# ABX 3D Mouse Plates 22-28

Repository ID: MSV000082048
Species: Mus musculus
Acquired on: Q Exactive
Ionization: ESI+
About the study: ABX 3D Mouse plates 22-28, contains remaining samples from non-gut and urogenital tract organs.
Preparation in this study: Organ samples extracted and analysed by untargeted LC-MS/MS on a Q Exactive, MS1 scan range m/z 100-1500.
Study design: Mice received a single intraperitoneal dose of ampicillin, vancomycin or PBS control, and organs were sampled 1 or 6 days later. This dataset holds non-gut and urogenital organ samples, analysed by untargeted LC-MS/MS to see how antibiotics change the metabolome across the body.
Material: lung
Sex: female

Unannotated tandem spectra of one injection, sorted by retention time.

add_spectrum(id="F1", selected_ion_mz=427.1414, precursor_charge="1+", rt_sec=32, peak_list={129.1027: 4, 136.0617: 42, 149.0145: 5, 199.0602: 17, 324.0783: 49, 340.0730: 100, 341.0753: 12, 355.2587: 3, 427.1428: 12})

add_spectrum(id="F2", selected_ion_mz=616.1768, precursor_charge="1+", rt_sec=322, peak_list={498.1500: 21, 499.1565: 2, 557.1636: 49, 558.1669: 8, 616.1773: 100})

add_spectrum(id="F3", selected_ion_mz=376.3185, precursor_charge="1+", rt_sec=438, peak_list={76.5452: 3, 109.5325: 4, 333.1779: 6, 376.3188: 100})

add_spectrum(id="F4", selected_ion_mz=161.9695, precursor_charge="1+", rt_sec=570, peak_list={78.0848: 66, 99.0151: 64, 119.9570: 100, 135.0910: 81})

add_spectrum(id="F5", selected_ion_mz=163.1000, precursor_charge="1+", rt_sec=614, peak_list={105.0337: 10, 106.8815: 5, 122.0715: 11, 140.0818: 5, 157.8205: 4, 163.0981: 100})

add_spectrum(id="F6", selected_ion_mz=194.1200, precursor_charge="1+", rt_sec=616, peak_list={52.9274: 4, 58.0657: 13, 135.0441: 86, 194.1173: 100})

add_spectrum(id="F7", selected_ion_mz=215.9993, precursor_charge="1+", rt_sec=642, peak_list={85.1131: 5, 87.9771: 100, 173.9885: 47})

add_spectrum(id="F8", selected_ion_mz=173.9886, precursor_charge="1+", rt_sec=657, peak_list={87.9767: 66, 118.0650: 74, 118.9676: 100, 132.0803: 81})

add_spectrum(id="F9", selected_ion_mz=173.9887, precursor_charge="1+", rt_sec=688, peak_list={54.0681: 49, 118.9675: 93, 132.0811: 100})
